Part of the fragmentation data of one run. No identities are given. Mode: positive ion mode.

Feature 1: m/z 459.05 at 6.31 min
[168.85=7; 196.82=29; 262.96=22; 294.07=5; 360.04=100; 441.03=3]

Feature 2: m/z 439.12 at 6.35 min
[182.85=7; 210.78=68; 228.93=18; 307.96=4; 323.91=96; 326.00=100; 342.07=3; 421.00=5]

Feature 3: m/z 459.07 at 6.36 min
[168.91=4; 196.80=22; 262.99=16; 294.07=2; 360.03=100; 440.93=4]

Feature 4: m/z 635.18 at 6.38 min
[295.97=5; 314.03=42; 391.12=5; 409.14=2; 418.93=6; 427.03=28; 488.00=5; 534.10=2; 571.48=2; 599.08=8; 617.14=100]

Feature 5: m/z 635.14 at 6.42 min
[216.92=3; 296.09=7; 314.01=47; 373.08=2; 390.94=3; 408.89=2; 418.90=8; 426.90=29; 487.86=7; 591.05=3; 598.98=6; 617.10=100]

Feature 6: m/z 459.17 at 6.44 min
[168.91=3; 196.84=24; 262.96=19; 360.03=100; 362.09=2; 440.91=3]

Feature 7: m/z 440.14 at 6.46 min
[182.83=8; 210.81=49; 211.91=6; 228.91=24; 229.90=3; 323.90=100; 325.02=17; 326.02=54; 326.98=17; 421.12=3]

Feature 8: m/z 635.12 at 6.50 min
[296.07=7; 314.00=38; 409.07=2; 418.85=5; 427.02=17; 487.86=5; 589.03=2; 599.12=4; 617.15=100]

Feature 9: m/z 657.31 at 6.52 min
[336.10=4; 449.30=2; 538.22=4; 556.28=100; 595.36=38; 613.30=15; 639.27=53; 657.34=44]

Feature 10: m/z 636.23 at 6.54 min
[195.79=2; 278.75=7; 295.75=2; 297.20=5; 313.90=49; 315.01=21; 339.65=7; 391.04=7; 391.78=8; 392.95=3; 410.39=3; 419.96=8; 426.98=10; 428.13=14; 488.15=5; 489.00=3; 504.31=2; 520.70=5; 552.99=6; 553.82=2; 599.35=4; 600.28=4; 601.21=2; 615.69=2; 617.18=40; 618.12=100; 622.26=4]

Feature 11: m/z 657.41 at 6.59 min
[336.05=2; 449.22=3; 459.35=2; 538.17=8; 556.27=100; 557.31=3; 595.33=31; 613.32=17; 639.26=49; 640.22=4; 657.31=88]

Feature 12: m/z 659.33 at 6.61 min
[198.90=3; 226.85=22; 228.97=3; 246.84=2; 315.98=8; 325.97=3; 343.96=100; 373.97=9; 381.89=2; 391.91=3; 424.92=3; 473.03=3; 491.07=86; 514.19=3; 539.23=3; 542.00=12; 556.30=3; 557.28=16; 558.28=11; 588.09=7; 596.40=5; 597.42=2; 613.09=5; 614.03=3; 615.29=9; 640.27=8; 641.20=15; 659.31=10]

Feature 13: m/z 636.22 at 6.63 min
[199.02=3; 210.44=3; 211.80=2; 280.09=2; 296.05=5; 313.98=21; 315.03=15; 390.75=4; 391.85=10; 409.10=3; 418.96=9; 423.23=5; 427.07=24; 428.11=16; 489.13=3; 498.00=3; 520.95=9; 553.96=2; 555.29=6; 563.59=3; 571.33=9; 572.06=3; 591.12=3; 592.02=2; 599.33=7; 617.12=98; 618.08=100; 619.40=4; 636.42=2]

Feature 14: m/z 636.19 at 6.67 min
[278.95=3; 292.76=3; 293.96=3; 303.69=5; 310.04=10; 314.03=45; 314.96=14; 390.93=3; 391.75=9; 406.36=4; 408.43=5; 418.99=7; 420.09=3; 426.28=3; 427.04=11; 428.08=12; 433.09=3; 442.81=3; 448.22=3; 488.23=13; 515.80=3; 516.89=2; 520.18=6; 592.35=2; 600.01=4; 617.17=60; 618.15=100; 636.35=3]

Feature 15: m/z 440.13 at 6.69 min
[182.80=4; 210.84=55; 211.86=7; 228.99=26; 229.96=3; 295.87=2; 308.01=2; 323.92=100; 324.90=17; 326.01=77; 327.01=15]

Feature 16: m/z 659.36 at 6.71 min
[198.82=4; 226.84=19; 228.98=5; 244.98=6; 297.87=2; 316.03=10; 343.96=100; 374.07=6; 413.12=5; 425.05=3; 468.53=3; 472.87=2; 491.05=86; 542.09=16; 556.01=2; 557.27=5; 558.12=2; 560.09=4; 588.14=4; 596.19=2; 597.20=3; 613.12=3; 614.29=4; 622.93=2; 640.20=6; 641.15=16]

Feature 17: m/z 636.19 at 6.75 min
[295.88=6; 314.04=47; 314.95=11; 333.13=2; 393.71=6; 408.80=3; 419.04=2; 427.00=10; 428.05=10; 437.65=3; 465.84=6; 481.35=4; 488.58=3; 507.63=2; 539.18=6; 583.72=2; 598.85=8; 613.33=7; 614.45=3; 617.22=61; 618.09=100; 628.97=5; 636.10=6]

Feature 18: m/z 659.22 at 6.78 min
[199.02=2; 226.83=18; 228.78=9; 244.94=5; 246.96=2; 297.99=3; 316.05=12; 326.10=3; 343.97=100; 374.00=13; 473.08=6; 491.09=94; 524.04=2; 542.13=23; 557.28=16; 558.26=9; 588.10=6; 595.18=3; 596.44=2; 613.31=3; 614.29=2; 615.16=5; 640.22=9; 641.23=19]

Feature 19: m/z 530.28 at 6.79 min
[154.69=18; 216.97=4; 228.98=31; 239.71=19; 244.79=20; 267.84=9; 284.04=5; 284.98=2; 285.91=89; 302.00=22; 313.20=2; 336.94=4; 358.43=3; 365.13=8; 370.95=8; 375.51=3; 376.16=11; 378.69=5; 383.05=100; 384.00=3; 393.14=20; 399.12=6; 417.02=10; 433.04=7; 443.21=12; 484.10=15; 494.09=6; 512.11=83; 512.93=5]

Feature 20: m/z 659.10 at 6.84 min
[199.00=4; 200.94=2; 226.86=15; 228.90=4; 244.75=6; 298.03=3; 316.03=9; 325.75=4; 343.98=100; 373.95=12; 424.90=3; 468.93=3; 491.07=91; 499.01=2; 542.12=17; 547.23=2; 556.36=2; 557.30=20; 558.33=6; 560.01=5; 588.08=8; 596.19=3; 597.31=2; 613.36=7; 614.63=3; 640.17=11; 641.20=15; 659.29=2]

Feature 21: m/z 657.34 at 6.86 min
[336.00=3; 449.22=2; 459.18=3; 538.01=4; 556.28=100; 595.29=38; 613.28=20; 639.29=58; 640.30=2; 657.28=49]

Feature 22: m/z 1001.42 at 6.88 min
[337.03=12; 364.96=12; 386.91=2; 415.05=3; 439.08=3; 475.94=3; 484.08=4; 500.13=3; 512.23=5; 528.06=9; 577.14=20; 581.19=3; 594.23=56; 602.04=2; 724.30=5; 741.27=28; 744.18=17; 754.23=3; 772.24=53; 838.32=2; 869.36=4; 887.39=6; 983.34=3; 984.32=100]

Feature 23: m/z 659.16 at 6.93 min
[198.84=3; 226.76=21; 228.91=9; 244.82=5; 297.93=2; 315.91=8; 325.93=5; 343.99=96; 373.94=6; 391.77=5; 445.01=3; 473.18=2; 490.43=7; 491.10=100; 542.10=20; 556.24=2; 557.25=17; 558.32=11; 560.02=7; 588.11=9; 596.40=4; 597.43=5; 613.22=4; 614.40=5; 640.28=13; 641.25=10; 659.26=2]

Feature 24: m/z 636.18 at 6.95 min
[296.83=2; 313.97=31; 314.76=5; 360.67=11; 391.22=2; 410.00=9; 426.95=16; 428.12=16; 470.00=4; 488.02=5; 515.39=2; 536.09=3; 539.20=2; 553.72=5; 571.31=4; 574.38=3; 578.80=4; 589.13=5; 600.00=7; 617.23=100; 618.21=65; 636.03=2]

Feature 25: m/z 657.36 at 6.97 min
[336.16=3; 449.13=3; 459.23=3; 538.14=4; 556.25=100; 557.08=5; 595.27=29; 613.32=16; 639.29=40; 640.44=3; 657.28=65]

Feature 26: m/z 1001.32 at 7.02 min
[337.01=9; 365.02=23; 407.85=2; 462.09=3; 484.23=4; 500.25=4; 512.07=12; 528.19=7; 562.20=5; 577.13=22; 594.18=62; 609.16=4; 618.33=2; 629.98=3; 659.22=3; 724.24=6; 741.31=33; 744.28=25; 754.39=2; 771.63=2; 772.31=59; 775.27=4; 841.21=3; 869.07=3; 940.49=2; 966.44=5; 983.42=6; 984.38=100]

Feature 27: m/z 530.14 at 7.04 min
[154.80=18; 173.06=3; 182.63=2; 216.73=9; 229.05=38; 240.12=2; 244.81=22; 251.85=5; 267.85=12; 269.07=5; 284.93=2; 285.98=74; 301.90=31; 313.07=4; 320.18=2; 337.07=18; 364.97=10; 370.91=15; 374.90=4; 376.07=17; 382.28=3; 383.06=94; 387.17=3; 393.08=28; 396.67=2; 399.08=15; 400.49=3; 407.91=2; 417.06=11; 425.21=2; 440.09=3; 443.07=28; 466.98=4; 484.09=26; 512.12=100; 513.52=3]

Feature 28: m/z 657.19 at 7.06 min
[335.94=2; 510.22=3; 538.18=4; 556.26=100; 595.31=29; 613.34=18; 639.26=52; 657.27=26]

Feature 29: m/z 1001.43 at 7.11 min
[336.93=8; 365.02=15; 462.22=4; 467.09=3; 476.11=4; 484.25=2; 500.12=6; 512.18=6; 521.76=2; 528.07=7; 534.28=3; 559.37=4; 562.08=3; 577.17=19; 594.17=69; 609.23=4; 630.07=5; 659.28=2; 724.22=6; 741.29=28; 744.23=16; 754.50=2; 772.28=63; 838.41=4; 869.28=3; 887.47=3; 983.49=6; 984.34=100]

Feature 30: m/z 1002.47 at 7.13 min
[336.93=7; 337.92=5; 364.88=9; 365.95=5; 439.94=3; 476.45=2; 512.15=3; 513.11=4; 528.08=8; 529.11=4; 562.14=3; 577.10=9; 578.17=12; 594.23=25; 595.22=47; 610.05=3; 631.00=3; 676.18=3; 724.36=2; 725.26=3; 741.32=6; 742.24=22; 744.33=4; 745.24=19; 755.42=2; 772.29=19; 773.27=51; 839.26=6; 869.25=3; 870.20=3; 887.27=2; 888.40=6; 957.34=3; 967.32=2; 984.26=7; 985.35=100]

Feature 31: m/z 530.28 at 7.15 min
[154.75=9; 216.75=7; 228.95=43; 239.66=8; 244.75=26; 251.74=3; 267.19=5; 267.94=11; 269.02=4; 285.91=100; 301.97=15; 336.12=3; 364.99=4; 371.08=11; 376.11=11; 382.21=5; 383.07=88; 383.97=6; 393.05=30; 399.00=17; 416.86=9; 443.14=27; 449.19=3; 465.62=5; 467.26=7; 472.72=4; 483.73=7; 484.52=18; 485.34=6; 493.94=5; 497.50=4; 511.01=7; 512.09=84; 513.23=4; 520.11=5; 521.06=5]

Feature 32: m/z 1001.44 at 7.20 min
[336.89=9; 365.08=13; 370.11=2; 462.15=4; 476.15=4; 479.23=2; 499.96=3; 505.04=2; 512.06=6; 528.08=10; 534.06=2; 543.98=2; 562.03=5; 577.26=18; 593.44=3; 594.19=71; 601.88=3; 609.23=4; 620.20=3; 630.15=6; 724.26=8; 741.22=37; 744.14=17; 754.32=3; 772.17=51; 838.38=2; 841.26=4; 867.89=2; 869.29=2; 887.03=2; 914.02=2; 956.37=2; 966.65=3; 983.73=15; 984.36=100]

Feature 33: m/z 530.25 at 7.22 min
[154.72=20; 165.09=4; 182.93=3; 216.76=10; 228.94=51; 239.60=3; 241.12=3; 244.85=23; 267.83=5; 269.43=4; 273.98=3; 283.82=2; 285.93=83; 301.92=33; 336.99=9; 341.05=3; 364.97=8; 371.14=4; 376.06=27; 383.08=78; 383.90=2; 393.08=29; 399.04=19; 400.23=3; 401.70=3; 416.96=17; 443.10=20; 449.67=4; 453.69=2; 466.24=3; 484.09=27; 484.83=2; 499.53=5; 501.86=2; 512.08=100; 520.79=4]

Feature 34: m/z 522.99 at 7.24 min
[232.96=5; 244.97=8; 260.22=2; 260.84=29; 262.89=22; 310.87=3; 329.43=5; 359.92=11; 407.92=100; 425.32=3; 426.05=8; 469.72=2; 493.48=6; 504.91=5; 506.09=2; 513.22=31; 513.99=3]

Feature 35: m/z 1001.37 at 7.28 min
[337.00=9; 365.01=11; 439.98=3; 467.28=3; 512.26=6; 528.14=7; 577.12=9; 594.24=54; 609.07=2; 630.11=4; 675.31=3; 724.29=7; 741.23=28; 744.19=14; 754.33=4; 772.24=46; 838.45=2; 869.30=3; 887.22=5; 966.39=2; 983.43=5; 984.36=100]

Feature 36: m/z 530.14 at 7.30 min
[154.74=8; 216.90=10; 228.06=2; 228.99=47; 239.83=9; 242.98=3; 244.85=33; 267.93=8; 269.11=3; 273.90=7; 285.97=72; 301.93=37; 313.03=2; 336.44=3; 337.27=10; 365.04=12; 371.05=9; 375.42=2; 376.09=65; 383.05=80; 393.10=28; 398.99=11; 411.50=12; 415.43=2; 416.92=8; 422.74=4; 443.05=16; 449.52=2; 466.95=7; 477.21=3; 484.12=33; 485.50=4; 494.31=4; 512.13=100; 520.33=7; 521.05=5]

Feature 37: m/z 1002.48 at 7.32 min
[336.88=5; 337.96=5; 364.95=18; 366.01=4; 484.15=3; 500.10=6; 512.18=5; 513.12=4; 528.24=12; 529.31=3; 532.33=2; 563.03=3; 577.13=9; 578.21=7; 594.22=35; 595.19=41; 610.29=2; 631.27=6; 724.04=4; 725.23=6; 741.29=13; 742.31=23; 744.25=2; 745.21=16; 755.23=4; 772.23=15; 773.29=53; 839.26=4; 888.25=4; 956.36=2; 967.32=4; 984.64=4; 985.34=100]

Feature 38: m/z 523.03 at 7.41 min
[232.84=6; 244.64=4; 260.81=29; 262.89=20; 310.69=4; 312.75=3; 330.02=5; 338.78=3; 347.78=5; 359.89=11; 376.10=2; 407.22=5; 407.93=100; 408.56=3; 426.02=4; 474.84=2; 476.32=4; 477.23=2; 492.89=3; 493.54=7; 494.26=5; 505.19=4; 506.17=2; 507.65=3; 513.14=27; 513.88=14; 514.73=7]

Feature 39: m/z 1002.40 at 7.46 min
[336.76=4; 337.97=4; 364.97=12; 366.08=6; 434.03=2; 480.08=2; 484.19=3; 513.10=3; 528.07=7; 529.24=4; 577.22=8; 578.20=8; 594.22=22; 595.23=39; 625.09=2; 630.14=2; 660.19=2; 724.28=4; 725.48=5; 741.26=10; 742.24=16; 744.34=3; 745.35=9; 755.36=3; 772.29=10; 773.29=49; 839.24=5; 870.36=11; 888.28=4; 984.30=7; 985.27=100]

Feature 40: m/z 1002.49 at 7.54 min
[336.94=7; 337.93=4; 365.00=13; 423.07=2; 463.31=3; 466.95=3; 505.01=2; 512.24=5; 528.11=7; 529.08=6; 577.01=7; 578.22=6; 594.24=28; 595.19=33; 610.29=3; 631.30=4; 676.19=3; 725.21=5; 741.37=8; 742.27=16; 744.38=4; 745.19=12; 754.57=2; 755.45=4; 772.25=11; 773.25=50; 839.35=2; 842.40=3; 870.10=2; 887.34=3; 967.34=3; 984.56=6; 985.37=100]

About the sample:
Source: Pseudomonas aeruginosa
Instrument: LCQ Advantage
Treatment: taurolithocholic acid (TLCA)
Strain: PA14
Data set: Biofilm inhibitor taurolithocholic acid alters colony morphology, specialized metabolism, and virulence of Pseudomonas aeruginosa
Tags: Bile acids, biofilms, taurolithocholic acid
